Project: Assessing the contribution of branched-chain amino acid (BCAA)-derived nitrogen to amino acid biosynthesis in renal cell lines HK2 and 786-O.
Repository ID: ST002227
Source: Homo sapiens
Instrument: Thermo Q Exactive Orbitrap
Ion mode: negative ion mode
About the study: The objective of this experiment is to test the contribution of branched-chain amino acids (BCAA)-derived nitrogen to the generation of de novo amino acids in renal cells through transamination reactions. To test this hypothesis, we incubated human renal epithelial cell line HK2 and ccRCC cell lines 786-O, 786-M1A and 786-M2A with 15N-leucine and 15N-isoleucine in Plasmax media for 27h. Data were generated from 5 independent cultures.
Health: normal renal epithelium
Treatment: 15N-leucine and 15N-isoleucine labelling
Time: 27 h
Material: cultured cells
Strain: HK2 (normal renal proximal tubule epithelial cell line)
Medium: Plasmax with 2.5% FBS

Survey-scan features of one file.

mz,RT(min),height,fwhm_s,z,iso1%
338.059,10.66,2.2e5,11,-,-
331.045,10.66,1.9e5,10,-,-
114.936,10.66,1.7e5,17,-,-
215.960,10.66,1.5e5,14,-,-
112.051,10.66,9.2e4,8,-,-
265.082,10.66,7.0e4,8,-,-
329.123,10.66,6.3e4,25,-,-
267.071,10.68,3.7e5,13,-,-
208.019,10.68,2.3e5,21,-,-
146.017,10.68,2.2e5,5,-,-
232.065,10.68,2.1e5,9,-,-
359.044,10.68,1.5e5,15,-,-
116.071,10.68,5.9e4,34,-,-
146.029,10.70,6.7e5,15,-,-
521.130,10.70,6.2e5,11,1,27
245.970,10.70,5.5e5,19,-,-
183.970,10.70,3.2e5,16,-,-
684.082,10.70,2.6e5,13,1,35
128.030,10.70,1.7e5,15,-,-
543.112,10.70,1.5e5,11,-,-
205.047,10.70,1.4e5,9,-,-
332.042,10.70,1.2e5,10,-,-
246.967,10.70,1.2e5,13,-,-
506.097,10.70,5.3e4,8,-,-
191.019,10.72,7.4e5,23,-,-
361.100,10.72,2.7e5,8,-,-
262.069,10.72,2.5e5,14,-,-
321.007,10.72,1.9e5,10,-,-
565.095,10.72,1.4e5,10,-,-
203.000,10.72,1.3e5,6,-,-
122.032,10.72,9.8e4,13,-,-
186.025,10.72,9.6e4,14,-,-
169.065,10.72,9.6e4,210,-,-
121.065,10.72,9.4e4,8,-,-
488.160,10.72,9.2e4,13,-,-
316.085,10.72,6.0e4,8,-,-
138.019,10.74,6.7e5,26,-,-
125.900,10.74,5.5e5,25,1,13
383.083,10.74,4.3e5,11,-,-
302.098,10.74,3.1e5,9,-,-
215.045,10.74,2.1e5,9,-,-
243.061,10.74,1.7e5,6,-,-
201.981,10.74,1.4e5,11,-,-
562.034,10.74,1.4e5,8,-,-
552.118,10.74,1.2e5,6,-,-
335.074,10.74,1.0e5,8,-,-
145.014,10.74,9.7e4,8,-,-
100.040,10.74,9.1e4,16,-,-
173.045,10.74,8.2e4,19,-,-
320.010,10.76,7.8e5,11,-,-
397.987,10.76,2.4e5,26,-,-
429.103,10.76,1.5e5,10,-,-
240.143,10.76,1.2e5,14,-,-
384.080,10.76,1.1e5,9,-,-
465.989,10.76,1.0e5,8,-,-
140.011,10.76,8.5e4,6,-,-
111.008,10.76,8.0e4,9,-,-
172.024,10.76,7.4e4,23,-,-
388.013,10.78,4.4e5,9,-,-
471.104,10.78,2.3e5,10,-,-
225.098,10.78,1.9e5,9,-,-
405.064,10.78,1.5e5,8,-,-
451.085,10.78,1.4e5,6,-,-
195.905,10.78,1.3e5,10,-,-
213.078,10.78,1.2e5,8,-,-
78.957,10.78,9.2e4,8,-,-
235.953,10.78,9.0e4,9,-,-
236.030,10.81,5.7e5,13,-,-
94.038,10.81,2.3e5,306,-,-
156.942,10.81,1.6e5,10,-,-
207.102,10.81,1.5e5,9,-,-
171.847,10.81,1.2e5,9,-,-
240.044,10.81,9.6e4,9,-,-
318.021,10.81,9.0e4,13,-,-
94.981,10.81,8.9e4,13,-,-
412.030,10.81,8.4e4,6,-,-
231.023,10.81,6.7e4,5,-,-
156.066,10.81,6.6e4,8,-,-
78.919,10.81,6.6e4,11,-,-
94.993,10.83,1.4e5,17,-,-
102.064,10.83,1.0e5,8,-,-
223.133,10.83,9.6e4,5,-,-
78.958,10.83,6.3e4,11,-,-
302.061,10.85,1.7e5,8,-,-
249.170,10.85,1.1e5,78,-,-
89.037,10.87,5.2e5,6,-,-
301.064,10.87,3.9e5,18,-,-
132.023,10.87,1.9e5,9,-,-
369.067,10.87,1.7e5,9,-,-
158.126,10.87,1.5e5,11,-,-
177.047,10.87,1.4e5,11,-,-
203.833,10.87,1.3e5,36,-,-
129.055,10.89,2.3e5,591,-,-
85.029,10.89,2.3e5,58,-,-
483.076,10.89,1.7e5,5,-,-
323.046,10.89,9.5e4,15,-,-
113.037,10.89,8.1e4,9,-,-
121.040,10.91,4.8e5,56,-,-
273.965,10.91,3.7e5,12,-,-
80.011,10.91,2.9e5,257,-,-
132.014,10.91,1.9e5,14,-,-
425.982,10.91,1.1e5,9,-,-
227.201,10.91,1.0e5,76,-,-
94.982,10.91,5.3e4,15,-,-
182.963,10.91,5.3e4,6,-,-
112.040,10.93,7.8e5,17,-,-
84.009,10.93,6.8e5,46,-,-
155.009,10.93,5.0e5,13,-,-
329.060,10.93,4.6e5,10,-,-
196.022,10.93,4.4e5,12,-,-
115.016,10.93,3.7e5,15,-,-
98.024,10.93,3.2e5,245,-,-
187.987,10.93,2.9e5,12,-,-
115.920,10.93,2.5e5,13,-,-
194.004,10.93,1.8e5,18,-,-
330.056,10.93,1.7e5,12,-,-
349.088,10.93,1.7e5,9,-,-
239.059,10.93,1.1e5,91,-,-
371.069,10.93,1.1e5,13,-,-
86.024,10.93,9.8e4,8,-,-
197.019,10.93,5.7e4,15,-,-
288.046,10.96,6.3e5,14,-,-
464.049,10.96,1.2e5,6,1,41
216.012,10.96,9.8e4,10,-,-
174.050,10.98,4.8e5,17,-,-
157.027,10.98,2.0e5,12,-,-
251.164,10.98,1.9e5,613,-,-
442.068,10.98,1.4e5,10,-,-
160.061,10.98,1.3e5,13,-,-
173.008,10.98,1.3e5,8,-,-
231.954,10.98,1.3e5,13,-,-
484.077,10.98,1.0e5,8,-,-
265.067,10.98,8.8e4,6,-,-
351.042,10.98,8.2e4,9,-,-
132.025,11.00,3.5e5,15,-,-
174.061,11.00,2.2e5,8,-,-
223.027,11.00,1.6e5,56,-,-
196.070,11.00,1.4e5,6,-,-
382.549,11.00,1.4e5,13,-,-
133.021,11.00,8.9e4,15,-,-
132.026,11.02,2.6e5,8,-,-
272.053,11.02,1.8e5,13,-,-
111.020,11.02,1.3e5,67,-,-
331.012,11.02,1.2e5,12,-,-
289.042,11.02,7.2e4,10,-,-
76.970,11.04,2.8e5,11,-,-
309.031,11.04,1.3e5,13,-,-
132.037,11.04,1.2e5,20,-,-
256.235,11.04,8.1e4,68,-,-
110.024,11.04,7.3e4,54,-,-
202.035,11.04,6.9e4,6,-,-
296.037,11.04,5.5e4,10,-,-
383.972,11.06,2.0e5,12,-,-
94.992,11.06,1.3e5,5,-,-
107.050,11.06,1.3e5,84,-,-
175.091,11.06,1.1e5,14,-,-
259.975,11.06,1.0e5,17,-,-
131.034,11.06,6.9e4,58,-,-
214.070,11.06,5.9e4,6,-,-
305.994,11.08,3.4e5,10,-,-
320.010,11.08,1.9e5,13,-,-
171.102,11.08,8.8e4,70,-,-
306.992,11.08,7.4e4,8,-,-
384.969,11.08,5.7e4,5,-,-
135.031,11.08,5.7e4,4,-,-
132.015,11.10,1.4e5,6,-,-
78.959,11.10,1.3e5,6,-,-
190.017,11.10,1.1e5,11,-,-
474.145,11.10,1.0e5,6,-,-
397.987,11.10,7.6e4,9,-,-
348.052,11.10,6.6e4,13,-,-
141.923,11.10,6.6e4,23,-,-
321.007,11.10,6.4e4,5,-,-
124.001,11.10,6.1e4,20,-,-
299.968,11.10,5.3e4,8,-,-
217.007,11.13,2.3e5,11,-,-
313.930,11.13,2.1e5,37,-,-
219.163,11.13,8.8e4,9,-,-
217.082,11.13,7.5e4,8,-,-
76.970,11.15,3.1e5,5,-,-
404.103,11.15,1.4e5,18,-,-
133.014,11.15,1.2e5,14,-,-
231.023,11.15,8.4e4,17,-,-
208.019,11.15,5.7e4,13,-,-
218.004,11.15,5.1e4,9,-,-
104.035,11.17,6.9e5,6,-,-
343.090,11.17,1.3e5,11,-,-
341.108,11.17,6.8e4,23,-,-
146.041,11.17,6.8e4,7,-,-
337.077,11.17,5.2e4,19,-,-
154.027,11.19,4.4e5,19,-,-
238.127,11.19,2.2e5,55,-,-
118.051,11.19,2.0e5,10,-,-
132.013,11.19,1.0e5,6,-,-
219.185,11.19,7.4e4,15,-,-
94.970,11.19,6.0e4,6,-,-
219.143,11.19,5.8e4,8,-,-
146.027,11.19,5.4e4,14,-,-
116.928,11.21,7.8e5,13,-,-
117.019,11.21,3.9e5,6,-,-
78.959,11.21,2.8e5,6,-,-
228.063,11.21,1.9e5,23,-,-
95.961,11.21,1.3e5,21,-,-
142.050,11.21,7.5e4,33,-,-
280.035,11.21,6.1e4,16,-,-
104.035,11.23,8.2e5,11,1,4
195.050,11.23,3.6e5,48,1,9
168.042,11.23,2.1e5,24,-,-
278.000,11.23,1.9e5,18,-,-
154.036,11.23,1.1e5,30,-,-
159.066,11.23,1.1e5,38,-,-
211.133,11.23,6.5e4,60,-,-
307.114,11.23,6.4e4,14,-,-
427.124,11.23,5.9e4,10,-,-
125.900,11.25,4.7e5,28,-,-
154.062,11.25,4.6e5,26,-,-
208.934,11.25,3.8e5,5,-,-
132.867,11.25,3.1e5,6,-,-
118.051,11.25,3.1e5,20,-,-
98.967,11.25,2.4e5,37,-,-
210.931,11.25,2.1e5,8,-,-
134.865,11.25,1.6e5,8,-,-
145.061,11.25,1.1e5,9,-,-
131.046,11.25,1.0e5,29,-,-
118.951,11.25,7.6e4,25,-,-
149.060,11.25,7.3e4,24,-,-
176.817,11.25,7.0e4,39,-,-
266.040,11.25,6.7e4,20,-,-
277.143,11.25,6.2e4,28,-,-
236.077,11.25,5.4e4,8,-,-
169.097,11.27,3.9e5,29,-,-
152.011,11.27,3.4e5,21,-,-
180.951,11.27,1.3e5,20,-,-
94.977,11.27,8.2e4,19,-,-
471.087,11.27,7.7e4,11,-,-
117.055,11.27,7.6e4,74,-,-
167.057,11.27,6.6e4,48,-,-
133.086,11.27,5.5e4,30,-,-
138.019,11.29,6.3e5,11,-,-
95.980,11.29,5.8e5,36,-,-
144.975,11.29,4.4e5,38,-,-
146.965,11.29,3.9e5,24,-,-
122.985,11.29,3.8e5,21,-,-
219.163,11.29,9.6e4,46,-,-
112.985,11.29,9.1e4,55,-,-
449.106,11.29,7.3e4,15,-,-
130.087,11.29,6.6e4,24,-,-
118.918,11.29,6.5e4,6,-,-
120.045,11.29,6.5e4,37,-,-
242.079,11.29,6.2e4,23,-,-
136.962,11.29,5.3e4,19,-,-
343.062,11.29,5.1e4,16,-,-
334.125,11.32,5.6e5,13,1,15
76.970,11.32,4.0e5,35,-,-
78.959,11.32,3.0e5,11,-,-
281.150,11.32,1.4e5,35,-,-
226.048,11.32,1.3e5,20,-,-
174.961,11.32,1.2e5,29,-,-
92.021,11.32,9.1e4,59,-,-
262.144,11.32,7.7e4,32,-,-
137.035,11.32,6.6e4,37,-,-
172.949,11.32,5.8e4,18,-,-
170.996,11.34,3.8e5,20,-,-
221.117,11.34,2.2e5,610,-,-
229.082,11.34,1.0e5,13,-,-
75.008,11.34,6.6e4,47,-,-
244.032,11.34,6.1e4,19,-,-
314.929,11.34,5.2e4,11,-,-
293.175,11.36,4.4e5,35,1,17
310.901,11.36,1.1e5,32,-,-
372.004,11.36,8.0e4,20,-,-
88.048,11.36,7.7e4,82,-,-
145.050,11.36,7.7e4,58,-,-
94.983,11.36,6.9e4,23,-,-
261.149,11.36,5.1e4,23,-,-
174.954,11.38,4.8e5,30,-,-
164.035,11.38,3.0e5,33,-,-
103.003,11.38,1.7e5,30,-,-
334.895,11.38,8.4e4,21,-,-
294.903,11.38,7.6e4,23,-,-
292.891,11.38,6.5e4,20,-,-
193.034,11.40,7.5e5,18,1,8
233.923,11.40,1.5e5,30,1,20
253.049,11.40,1.4e5,11,-,-
234.921,11.40,1.1e5,28,-,-
178.814,11.40,8.8e4,37,-,-
155.107,11.40,7.4e4,53,-,-
393.986,11.40,6.8e4,18,-,-
260.128,11.40,6.1e4,32,-,-
173.957,11.42,7.5e5,30,-,-
155.946,11.42,1.4e5,32,-,-
170.082,11.42,1.1e5,58,-,-
300.048,11.42,9.7e4,18,-,-
219.102,11.42,5.8e4,5,-,-
103.040,11.44,1.8e5,23,-,-
188.938,11.44,1.1e5,19,-,-
262.906,11.44,8.3e4,25,-,-
168.049,11.44,5.6e4,58,-,-
328.878,11.44,5.6e4,15,-,-
400.867,11.44,5.1e4,14,-,-
228.931,11.46,2.3e5,26,-,-
163.061,11.46,1.2e5,64,-,-
134.961,11.46,8.5e4,68,-,-
227.936,11.46,7.3e4,11,-,-
99.008,11.48,3.0e5,8,-,-
284.098,11.48,1.9e5,11,-,-
259.021,11.48,1.6e5,19,-,-
280.103,11.48,1.1e5,13,-,-
166.996,11.48,9.4e4,10,-,-
179.048,11.50,2.4e5,10,-,-
162.959,11.50,2.0e5,32,-,-
179.062,11.50,1.9e5,5,-,-
94.993,11.50,1.5e5,21,-,-
147.018,11.50,1.5e5,15,-,-
239.076,11.50,1.1e5,10,-,-
113.024,11.50,1.1e5,25,-,-
298.113,11.50,8.8e4,10,-,-
145.009,11.50,8.4e4,11,-,-
206.949,11.50,5.5e4,19,-,-
487.099,11.52,6.5e5,10,1,18
134.047,11.52,5.5e5,15,1,7
263.037,11.52,1.4e5,9,-,-
428.025,11.52,1.3e5,9,-,-
141.019,11.52,1.2e5,10,-,-
159.029,11.52,1.1e5,13,-,-
222.914,11.52,1.0e5,19,-,-
241.030,11.52,9.4e4,9,-,-
156.066,11.52,9.0e4,30,-,-
143.034,11.52,7.8e4,40,-,-
171.040,11.52,7.4e4,15,-,-
257.033,11.52,7.2e4,9,-,-
182.963,11.52,6.2e4,14,-,-
245.027,11.52,6.2e4,8,-,-
323.027,11.52,5.3e4,19,-,-
105.936,11.55,6.5e5,59,-,-
201.037,11.55,3.0e5,10,-,-
278.980,11.55,3.0e5,14,-,-
80.916,11.55,2.3e5,48,-,-
367.104,11.55,2.1e5,10,-,-
125.024,11.55,1.9e5,10,-,-
349.161,11.55,1.8e5,11,-,-
239.022,11.55,1.8e5,10,-,-
225.061,11.55,1.6e5,9,-,-
240.142,11.55,1.1e5,57,-,-
235.013,11.55,9.3e4,9,-,-
100.040,11.55,7.3e4,39,-,-
114.934,11.55,6.6e4,24,-,-
473.237,11.55,6.3e4,9,-,-
97.029,11.55,5.7e4,19,-,-
173.081,11.55,5.7e4,19,-,-
219.048,11.55,5.6e4,10,-,-
122.024,11.55,5.5e4,6,-,-
93.019,11.55,5.5e4,28,-,-
197.957,11.55,5.4e4,20,-,-
170.996,11.57,5.0e5,31,-,-
258.981,11.57,4.6e5,14,1,8
417.187,11.57,3.5e5,9,1,22
221.011,11.57,3.3e5,10,-,-
316.999,11.57,1.1e5,7,-,-
135.029,11.57,1.0e5,28,-,-
344.975,11.57,9.2e4,16,-,-
238.108,11.57,8.5e4,45,-,-
157.050,11.57,8.3e4,55,-,-
261.977,11.57,6.5e4,10,-,-
149.045,11.57,5.3e4,23,-,-
672.018,11.57,5.2e4,13,-,-
429.057,11.59,3.2e5,10,1,18
188.092,11.59,1.5e5,28,-,-
396.114,11.59,1.2e5,16,-,-
650.037,11.59,1.2e5,9,-,-
189.076,11.59,1.1e5,21,-,-
177.040,11.59,7.6e4,23,-,-
136.991,11.59,6.8e4,9,-,-
644.020,11.59,6.5e4,13,-,-
456.037,11.59,5.7e4,8,-,-
283.029,11.61,3.1e5,10,-,-
203.067,11.61,2.2e5,16,-,-
346.055,11.61,1.3e5,16,-,-
282.032,11.61,7.2e4,9,-,-
187.060,11.61,7.1e4,50,-,-
244.170,11.61,6.1e4,39,-,-
219.141,11.61,6.0e4,35,-,-
155.071,11.61,5.7e4,41,-,-
215.092,11.61,5.4e4,12,-,-
258.037,11.63,5.7e5,15,1,7
628.055,11.63,5.6e5,13,1,31
361.006,11.63,5.2e5,9,1,14
125.900,11.63,3.2e5,12,-,-
239.016,11.63,2.2e5,11,-,-
253.049,11.63,1.4e5,8,-,-
313.043,11.63,1.4e5,9,-,-
130.062,11.63,1.2e5,5,-,-
412.073,11.63,1.1e5,10,-,-
145.008,11.63,9.8e4,13,-,-
396.955,11.63,9.6e4,6,-,-
247.966,11.63,6.8e4,6,-,-
274.104,11.63,6.5e4,6,-,-
349.053,11.63,5.9e4,6,-,-
318.978,11.63,5.8e4,6,-,-
415.075,11.63,5.4e4,11,-,-
